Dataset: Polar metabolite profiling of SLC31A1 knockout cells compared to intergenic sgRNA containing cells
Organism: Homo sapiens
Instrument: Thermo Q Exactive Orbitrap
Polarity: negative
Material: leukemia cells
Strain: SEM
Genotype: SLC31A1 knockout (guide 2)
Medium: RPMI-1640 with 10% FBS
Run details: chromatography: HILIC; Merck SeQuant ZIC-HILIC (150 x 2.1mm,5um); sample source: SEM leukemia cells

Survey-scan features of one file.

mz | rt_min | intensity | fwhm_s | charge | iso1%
132.057 | 0.33 | 2.7e6 | 5 | - | -
145.052 | 0.33 | 1.6e6 | 5 | - | -
121.052 | 0.33 | 1.6e6 | 5 | - | -
133.052 | 0.33 | 1.5e6 | 5 | - | -
94.981 | 1.07 | 3.8e6 | 17 | - | -
194.906 | 1.07 | 2.7e6 | 82 | - | -
245.971 | 1.07 | 1.7e6 | 50 | - | -
885.556 | 1.53 | 6.7e6 | 10 | 1 | 51
788.551 | 1.53 | 3.8e6 | 14 | 1 | 45
654.304 | 1.55 | 9.2e6 | 9 | 1 | 28
484.305 | 1.55 | 3.4e6 | 10 | 1 | 27
626.274 | 1.55 | 1.9e6 | 9 | 1 | 29
312.291 | 1.57 | 2.4e6 | 9 | 1 | 20
284.260 | 1.57 | 2.4e6 | 9 | 1 | 19
766.546 | 1.59 | 1.9e6 | 23 | 1 | 45
339.200 | 1.63 | 7.8e6 | 13 | 1 | 20
325.184 | 1.65 | 3.8e7 | 14 | 1 | 19
374.245 | 1.65 | 4.1e6 | 11 | 1 | 25
846.594 | 1.65 | 2.3e6 | 31 | 1 | 54
311.169 | 1.67 | 5.6e7 | 13 | 1 | 19
283.264 | 1.67 | 9.6e6 | 16 | 1 | 22
297.153 | 1.68 | 3.2e7 | 13 | 1 | 17
268.983 | 1.68 | 1.6e6 | 8 | - | -
848.608 | 1.68 | 1.5e6 | 45 | 1 | 51
255.233 | 1.70 | 1.6e7 | 15 | 1 | 17
820.575 | 1.70 | 3.5e6 | 33 | 1 | 52
735.175 | 1.72 | 9.2e6 | 11 | 1 | 39
180.013 | 1.72 | 2.9e6 | 14 | - | -
379.007 | 1.74 | 3.8e8 | 14 | 1 | 18
422.996 | 1.74 | 3.2e8 | 13 | 1 | 19
226.018 | 1.74 | 1.3e8 | 14 | 1 | 10
306.985 | 1.74 | 4.0e7 | 14 | 1 | 14
350.975 | 1.74 | 2.6e7 | 13 | 1 | 13
242.013 | 1.74 | 2.5e7 | 14 | 1 | 9
349.009 | 1.74 | 7.0e6 | 13 | 1 | 14
152.989 | 1.74 | 6.5e6 | 14 | - | -
364.985 | 1.74 | 6.2e6 | 14 | 1 | 23
749.194 | 1.74 | 5.0e6 | 11 | 1 | 43
153.997 | 1.76 | 9.5e7 | 14 | 1 | 6
333.014 | 1.76 | 5.6e7 | 14 | 1 | 15
847.007 | 1.76 | 5.1e7 | 11 | 1 | 40
332.006 | 1.76 | 8.4e6 | 14 | - | -
721.160 | 1.76 | 7.0e6 | 10 | 1 | 38
454.968 | 1.76 | 5.6e6 | 14 | 1 | 20
347.035 | 1.76 | 5.0e6 | 11 | 1 | 15
276.987 | 1.76 | 3.8e6 | 13 | 1 | 11
169.992 | 1.76 | 3.5e6 | 17 | 1 | 7
275.979 | 1.76 | 3.4e6 | 13 | - | -
94.114 | 1.76 | 2.4e6 | 11 | - | -
224.002 | 1.76 | 2.0e6 | 11 | - | -
259.984 | 1.76 | 1.6e6 | 13 | - | -
168.966 | 1.76 | 1.6e6 | 11 | - | -
265.029 | 1.78 | 4.3e6 | 13 | 1 | 14
260.992 | 1.78 | 2.8e6 | 13 | - | -
378.981 | 1.78 | 2.5e6 | 14 | - | -
408.980 | 1.80 | 2.8e6 | 10 | 1 | 16
293.176 | 1.82 | 2.3e6 | 16 | 1 | 22
171.139 | 1.89 | 1.8e6 | 11 | 1 | 16
547.962 | 1.91 | 2.6e7 | 13 | 1 | 23
157.123 | 1.93 | 5.0e6 | 8 | 1 | 11
192.049 | 1.99 | 6.4e6 | 9 | 1 | 10
333.092 | 1.99 | 3.5e6 | 9 | 1 | 19
143.108 | 1.99 | 2.8e6 | 5 | 1 | 11
212.012 | 1.99 | 1.6e6 | 7 | 1 | 8
289.102 | 1.99 | 1.5e6 | 9 | 1 | 15
94.981 | 2.07 | 4.3e6 | 24 | - | -
242.176 | 2.09 | 3.2e6 | 8 | 1 | 16
129.092 | 2.14 | 3.1e6 | 7 | 1 | 7
457.053 | 2.14 | 2.3e6 | 9 | 1 | 25
138.020 | 2.16 | 1.6e6 | 35 | - | -
646.988 | 2.20 | 2.9e6 | 8 | 1 | 30
153.023 | 2.22 | 4.9e6 | 7 | 1 | 5
115.076 | 2.26 | 4.0e6 | 7 | 1 | 6
150.990 | 2.28 | 2.6e6 | 8 | - | -
161.036 | 2.30 | 4.5e6 | 14 | 1 | 10
199.976 | 2.30 | 2.3e6 | 13 | 1 | 9
155.986 | 2.32 | 1.3e7 | 14 | 1 | 7
125.988 | 2.32 | 1.5e6 | 12 | 1 | 7
141.983 | 2.34 | 2.0e6 | 13 | - | -
161.989 | 2.55 | 6.0e6 | 26 | - | -
120.999 | 2.57 | 1.6e7 | 24 | - | -
136.994 | 2.73 | 5.3e6 | 8 | - | -
170.001 | 2.76 | 1.1e7 | 12 | 1 | 8
261.937 | 2.76 | 1.6e6 | 14 | 1 | 9
179.000 | 2.76 | 1.5e6 | 100 | - | -
126.012 | 2.78 | 1.8e6 | 12 | - | -
166.985 | 2.78 | 1.6e6 | 101 | - | -
161.989 | 2.84 | 6.9e6 | 57 | 1 | 9
136.994 | 2.84 | 6.7e6 | 43 | - | -
178.992 | 2.86 | 2.1e8 | 102 | 1 | 8
222.982 | 2.86 | 7.6e7 | 81 | 1 | 9
193.008 | 2.86 | 4.7e7 | 109 | - | -
164.989 | 2.86 | 3.1e7 | 107 | 1 | 8
169.992 | 2.86 | 2.8e7 | 66 | - | -
147.020 | 2.86 | 1.1e7 | 62 | - | -
122.007 | 2.86 | 5.1e6 | 31 | - | -
195.004 | 2.86 | 2.3e6 | 104 | - | -
148.994 | 2.88 | 1.2e8 | 107 | - | -
446.971 | 2.88 | 8.4e7 | 76 | 1 | 18
120.999 | 2.88 | 1.8e7 | 29 | - | -
150.002 | 2.88 | 1.0e7 | 101 | 1 | 9
220.019 | 2.88 | 3.3e6 | 100 | - | -
138.020 | 2.90 | 8.0e6 | 26 | - | -
150.990 | 2.90 | 5.3e6 | 102 | - | -
490.881 | 2.92 | 1.6e6 | 66 | - | -
149.997 | 2.94 | 9.2e6 | 103 | - | -
194.011 | 2.94 | 4.1e6 | 108 | - | -
468.953 | 2.94 | 2.7e6 | 56 | - | -
178.984 | 2.94 | 1.6e6 | 34 | - | -
227.020 | 3.00 | 1.9e6 | 12 | 1 | 13
136.994 | 3.02 | 5.7e6 | 10 | - | -
122.007 | 3.06 | 5.0e6 | 19 | - | -
120.999 | 3.13 | 1.7e7 | 10 | - | -
111.009 | 3.17 | 2.6e6 | 5 | 1 | 10
111.009 | 3.21 | 4.4e6 | 6 | 1 | 6
120.009 | 3.29 | 1.5e6 | 108 | - | -
138.020 | 3.31 | 7.3e6 | 19 | - | -
111.009 | 3.31 | 2.3e6 | 7 | - | -
459.912 | 3.37 | 9.7e6 | 44 | - | -
460.904 | 3.42 | 9.6e6 | 45 | - | -
124.991 | 3.44 | 9.7e6 | 12 | 1 | 3
458.909 | 3.46 | 5.8e7 | 44 | - | -
120.999 | 3.46 | 1.8e7 | 17 | 1 | 6
147.020 | 3.46 | 9.6e6 | 12 | - | -
461.907 | 3.48 | 1.9e6 | 40 | - | -
410.960 | 3.50 | 2.9e6 | 20 | 1 | 16
142.963 | 3.50 | 2.6e6 | 9 | - | -
123.009 | 3.52 | 1.6e6 | 8 | - | -
122.007 | 3.54 | 4.5e6 | 30 | - | -
110.991 | 3.56 | 1.0e7 | 7 | - | -
138.986 | 3.60 | 3.9e6 | 8 | - | -
151.963 | 3.60 | 1.9e6 | 40 | - | -
147.020 | 3.64 | 9.6e6 | 36 | - | -
110.991 | 3.66 | 2.0e7 | 6 | - | -
123.009 | 3.66 | 3.1e6 | 9 | - | -
886.859 | 3.66 | 1.5e6 | 24 | - | -
124.994 | 3.67 | 5.5e6 | 12 | - | -
854.888 | 3.69 | 6.8e6 | 23 | - | -
152.971 | 3.69 | 2.9e6 | 44 | - | -
138.986 | 3.73 | 7.0e6 | 8 | - | -
107.991 | 3.73 | 4.0e6 | 14 | - | -
124.994 | 3.77 | 6.8e6 | 6 | - | -
855.891 | 3.77 | 2.7e6 | 22 | - | -
129.019 | 3.77 | 2.0e6 | 9 | - | -
136.994 | 3.79 | 5.3e6 | 26 | 1 | 9
94.980 | 3.79 | 4.8e6 | 118 | - | -
293.968 | 3.79 | 4.6e6 | 34 | - | -
340.953 | 3.79 | 4.2e6 | 28 | - | -
426.907 | 3.79 | 3.7e6 | 28 | - | -
856.885 | 3.79 | 2.6e6 | 23 | 1 | 30
142.963 | 3.83 | 1.1e7 | 41 | - | -
170.958 | 3.83 | 5.7e6 | 38 | - | -
136.004 | 3.83 | 4.2e6 | 31 | - | -
153.007 | 3.83 | 2.5e6 | 37 | - | -
230.947 | 3.83 | 1.6e6 | 34 | - | -
228.951 | 3.85 | 1.5e7 | 38 | - | -
186.957 | 3.85 | 7.3e6 | 38 | - | -
123.009 | 3.87 | 6.0e6 | 34 | 1 | 8
294.960 | 3.89 | 4.8e6 | 31 | - | -
291.956 | 3.89 | 4.3e6 | 34 | - | -
114.968 | 3.89 | 3.8e6 | 36 | - | -
430.927 | 3.89 | 3.0e6 | 29 | - | -
426.937 | 3.90 | 5.4e8 | 32 | 1 | 17
292.964 | 3.90 | 3.4e7 | 35 | - | -
338.958 | 3.90 | 3.3e7 | 32 | 1 | 12
382.947 | 3.90 | 5.8e6 | 33 | - | -
154.963 | 3.92 | 4.4e7 | 44 | 1 | 7
126.968 | 3.92 | 2.0e7 | 41 | - | -
128.964 | 3.92 | 2.0e6 | 39 | - | -
184.961 | 3.94 | 8.1e7 | 39 | 1 | 7
261.958 | 3.94 | 2.0e6 | 26 | - | -
426.961 | 3.96 | 2.5e6 | 21 | - | -
138.968 | 3.96 | 2.0e6 | 43 | - | -
289.953 | 3.98 | 5.9e6 | 38 | - | -
200.956 | 3.98 | 1.9e6 | 40 | - | -
110.991 | 4.00 | 4.2e7 | 21 | - | -
822.913 | 4.00 | 1.3e7 | 28 | 1 | 36
153.992 | 4.00 | 5.1e6 | 31 | - | -
139.989 | 4.02 | 6.0e6 | 7 | - | -
123.999 | 4.06 | 3.3e6 | 10 | - | -
618.957 | 4.08 | 4.5e6 | 34 | - | -
394.764 | 4.08 | 1.8e6 | 8 | - | -
106.996 | 4.12 | 3.0e6 | 8 | - | -
94.996 | 4.13 | 2.0e6 | 15 | - | -
136.004 | 4.15 | 2.9e6 | 13 | - | -
394.758 | 4.19 | 4.1e6 | 14 | - | -
258.095 | 4.19 | 3.2e6 | 5 | - | -
139.989 | 4.21 | 1.5e7 | 11 | - | -
257.864 | 4.23 | 2.0e6 | 21 | - | -
87.996 | 4.25 | 3.4e6 | 14 | - | -
233.977 | 4.27 | 2.2e6 | 8 | - | -
257.868 | 4.29 | 4.4e6 | 11 | - | -
394.750 | 4.29 | 3.5e6 | 9 | - | -
197.977 | 4.29 | 2.1e6 | 23 | - | -
259.970 | 4.29 | 1.9e6 | 16 | - | -
243.990 | 4.29 | 1.8e6 | 35 | - | -
106.996 | 4.31 | 3.4e6 | 11 | - | -
395.185 | 4.31 | 1.8e6 | 15 | - | -
302.015 | 4.31 | 1.6e6 | 11 | - | -
107.991 | 4.33 | 6.9e6 | 94 | - | -
